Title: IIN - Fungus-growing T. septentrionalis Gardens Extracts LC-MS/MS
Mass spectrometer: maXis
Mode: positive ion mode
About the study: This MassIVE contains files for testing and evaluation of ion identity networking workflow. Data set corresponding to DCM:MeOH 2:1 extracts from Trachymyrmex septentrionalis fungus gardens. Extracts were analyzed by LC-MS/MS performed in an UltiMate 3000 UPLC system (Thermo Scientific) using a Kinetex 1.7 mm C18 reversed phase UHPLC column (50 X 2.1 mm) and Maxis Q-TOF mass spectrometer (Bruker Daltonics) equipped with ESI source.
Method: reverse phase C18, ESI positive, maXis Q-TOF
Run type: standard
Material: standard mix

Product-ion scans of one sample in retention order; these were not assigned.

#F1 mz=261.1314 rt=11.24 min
s [>40%]: 261.1293
m [10-40%]: 123.1154,217.1010,224.9969,246.9051
w [<10%]: 185.8842,228.1734

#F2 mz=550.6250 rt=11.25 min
s [>40%]: 550.6290
m [10-40%]: 262.9717,283.8490,301.0553,337.0970,359.1885,415.0051,417.2721,418.9930,482.9791

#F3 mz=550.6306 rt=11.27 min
s [>40%]: 158.9631,164.0380,176.0683,205.0276,211.0445,298.3397,315.1901,320.2251,413.2243,547.3409

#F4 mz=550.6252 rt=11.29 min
s [>40%]: 550.6222
m [10-40%]: 129.9814,198.9930,217.0833,240.0690,319.9742,343.2037,482.9979,506.9904,509.9740

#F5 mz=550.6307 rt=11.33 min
s [>40%]: 550.6275
m [10-40%]: 217.0999,226.9450,254.9658,328.9868,342.9854,415.2725,434.9819,437.2323,513.0186

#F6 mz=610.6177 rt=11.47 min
s [>40%]: 282.2773,309.3227,310.3065,327.3376
m [10-40%]: 237.0011,281.2936,299.3077,311.3131,312.3184,565.5613

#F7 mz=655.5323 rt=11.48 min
s [>40%]: 587.5499,588.5502
m [10-40%]: 158.9647,281.0359,589.5498,595.0020
w [<10%]: 148.0097,164.0253,587.4365,587.4781

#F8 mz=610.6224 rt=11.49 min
s [>40%]: 282.2841,299.3052,310.3083
m [10-40%]: 213.0300,281.3104,309.3348,327.3324,328.3469,565.5670,608.7280

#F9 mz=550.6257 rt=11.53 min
s [>40%]: 550.6308
m [10-40%]: 213.0176,236.9234,243.0192,319.1590,334.1975,359.1928,547.4929
w [<10%]: 148.9935,267.0040

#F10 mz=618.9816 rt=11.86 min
s [>40%]: 200.9534,290.9049,354.9797,615.5762
m [10-40%]: 159.9988,226.9525,412.8474,480.9901,482.1237,537.0280

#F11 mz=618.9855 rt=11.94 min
s [>40%]: 176.0638,202.0515,213.0157,278.9736,343.2331,539.9914,592.9849,616.5737,617.4169
m [10-40%]: 465.0201

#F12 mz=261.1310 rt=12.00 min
s [>40%]: 261.1327
m [10-40%]: 128.9323,151.0603,184.1044
w [<10%]: 189.1139,257.8932

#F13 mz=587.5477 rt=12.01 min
s [>40%]: 587.5480
m [10-40%]: 140.0718,142.9380,150.9756,176.0323,217.0735,252.0644,380.9565,432.9536,450.9957

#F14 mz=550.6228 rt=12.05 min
s [>40%]: 550.6243
m [10-40%]: 115.9487,153.1353,218.9380,276.9503,283.0291,328.1046,348.9836,509.0180,548.0156

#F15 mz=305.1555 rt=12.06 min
s [>40%]: 305.1547
m [10-40%]: 166.0134,191.9822,198.9689,238.9874,289.1446,302.3490,303.1452
w [<10%]: 250.1020

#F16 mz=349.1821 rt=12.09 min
s [>40%]: 349.1805
m [10-40%]: 138.1033,159.1140
w [<10%]: 171.9602,217.1067,218.0151,234.0620,241.0032,291.2223,347.1747

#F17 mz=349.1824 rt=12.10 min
s [>40%]: 349.1805
m [10-40%]: 148.0311,323.9808
w [<10%]: 222.9379,226.9579,239.1249,289.1741,321.1807,347.1617

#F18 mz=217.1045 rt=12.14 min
s [>40%]: 217.1055
m [10-40%]: 109.0743,132.0799,150.1027,162.0884,176.1306
w [<10%]: 178.0916

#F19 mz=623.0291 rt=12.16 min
s [>40%]: 540.0063,623.0334
m [10-40%]: 331.9519,351.9643,394.9790,415.9797,476.0025,477.9878,541.0154,558.0150

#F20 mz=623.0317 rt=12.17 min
s [>40%]: 477.9910,540.0035,623.0303
m [10-40%]: 393.9683,415.9709,455.9811,457.9711,476.0045,541.0035,558.0236

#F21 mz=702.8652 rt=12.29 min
s [>40%]: 226.9501
m [10-40%]: 158.9679,231.1304
w [<10%]: 228.9581,278.0134,293.0795,294.9377,331.9080,359.8654,592.0260

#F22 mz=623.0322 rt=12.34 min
s [>40%]: 540.0060,623.0345
m [10-40%]: 291.9405,331.9568,393.9753,415.9692,455.9875,475.9924,477.9871,558.0173

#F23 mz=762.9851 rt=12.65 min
s [>40%]: 602.0294,677.9670,695.9738,721.9406
m [10-40%]: 402.7689,655.9648,679.0056,696.9811,706.0127,739.9783

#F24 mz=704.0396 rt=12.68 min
s [>40%]: 644.0117
m [10-40%]: 220.8665,248.8981,441.1521,518.3685,573.7928,583.1478,622.0319,644.0673,650.0184

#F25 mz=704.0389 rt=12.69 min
s [>40%]: 644.0168
m [10-40%]: 230.8963,420.7803,441.1198,457.1130,571.6037,574.1625,589.3654,645.0255,679.9930

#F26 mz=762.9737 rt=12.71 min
s [>40%]: 540.0043,602.0305,677.9709,696.0014,721.9635
m [10-40%]: 229.8853,273.9513,502.0105,676.0142,739.9636

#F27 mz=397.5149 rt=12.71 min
s [>40%]: 115.9598,133.9695
m [10-40%]: 151.9796,220.8602,269.9288,295.9853,298.9831,318.9830,373.9574,375.9621

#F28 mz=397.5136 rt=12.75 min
s [>40%]: 113.9618,115.9602,133.9725
m [10-40%]: 131.9766,220.8763,249.1093,266.9113,295.9748,353.9626,371.9630

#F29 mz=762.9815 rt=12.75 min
s [>40%]: 677.9633,721.9549,739.9822
m [10-40%]: 287.9397,433.8313,679.9601,695.9998,705.9620,720.9656,743.0027

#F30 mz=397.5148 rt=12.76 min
s [>40%]: 115.9610
m [10-40%]: 133.9723,298.9660,311.9564,337.9818
w [<10%]: 145.0030,256.8846,270.9240,277.3192,307.9825

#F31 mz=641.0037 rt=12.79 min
s [>40%]: 210.9376,422.1369,426.7052,449.8888,466.7908,579.3062,602.0448
m [10-40%]: 189.9594,366.8332,466.7140

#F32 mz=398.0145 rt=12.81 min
s [>40%]: 115.9622,133.9720
m [10-40%]: 125.9927,126.9713,133.9553,229.9231,288.9662,307.9832,373.9774,393.9771

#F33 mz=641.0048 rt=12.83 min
s [>40%]: 602.0294
m [10-40%]: 270.8733,451.3112,467.7923,477.9911,518.0099,540.0149,542.0127,603.0168,622.0286

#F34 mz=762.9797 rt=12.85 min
s [>40%]: 677.9622
m [10-40%]: 398.3844,415.9507,477.9809,622.0256,655.9609,678.9596,695.9679,721.9611,739.9874

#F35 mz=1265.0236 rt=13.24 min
s [>40%]: 644.0117
m [10-40%]: 643.9579,1107.9073
w [<10%]: 441.7554,636.6691,645.0109,958.9875,1071.7611,1088.7051,1103.6899

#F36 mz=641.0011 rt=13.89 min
s [>40%]: 221.8879,259.9142,517.8297,602.0236,603.0316
m [10-40%]: 361.0385,434.8479,462.8767,474.7894,515.7629
